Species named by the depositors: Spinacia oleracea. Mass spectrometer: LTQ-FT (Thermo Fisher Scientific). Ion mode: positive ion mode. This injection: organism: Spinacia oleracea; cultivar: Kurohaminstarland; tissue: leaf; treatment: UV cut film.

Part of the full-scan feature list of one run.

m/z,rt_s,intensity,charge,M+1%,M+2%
411.671,1050,1.9e4,-,-,-
657.346,1050,1.6e4,-,-,-
1382.073,1050,1.5e4,-,-,-
1105.669,1050,1.5e4,-,-,-
394.891,1050,1.5e4,-,-,-
153.903,1050,1.4e4,-,-,-
539.593,1050,1.1e4,-,-,-
368.564,1050,9.4e3,-,-,-
818.916,1050,7.7e3,-,-,-
657.146,1052,2.5e4,-,-,-
656.945,1052,2.4e4,-,-,-
691.047,1052,2.3e4,-,-,-
614.263,1052,2.3e4,-,-,-
552.838,1052,1.8e4,-,-,-
789.761,1052,1.8e4,-,-,-
547.789,1052,1.5e4,-,-,-
394.885,1052,1.5e4,-,-,-
921.383,1052,1.3e4,-,-,-
502.581,1052,1.3e4,-,-,-
425.262,1052,1.3e4,-,-,-
460.697,1052,1.2e4,-,-,-
460.702,1052,1.1e4,-,-,-
368.560,1052,9.2e3,-,-,-
350.117,1053,2.1e4,-,-,-
690.219,1053,8.9e3,-,-,-
1063.973,1055,1.3e4,-,-,-
605.283,1055,1.2e4,-,-,-
368.573,1055,8.3e3,-,-,-
691.057,1056,2.4e4,-,-,-
614.274,1056,2.3e4,-,-,-
1062.471,1056,2.2e4,2,147,-
708.650,1056,1.8e4,3,83,-
611.289,1056,1.3e4,-,-,-
1305.788,1056,1.2e4,1,85,-
425.273,1056,1.1e4,-,-,-
623.209,1056,9.7e3,-,-,-
691.072,1061,1.8e4,-,-,-
614.288,1061,1.7e4,-,-,-
236.184,1061,1.6e4,-,-,-
502.596,1061,1.2e4,-,-,-
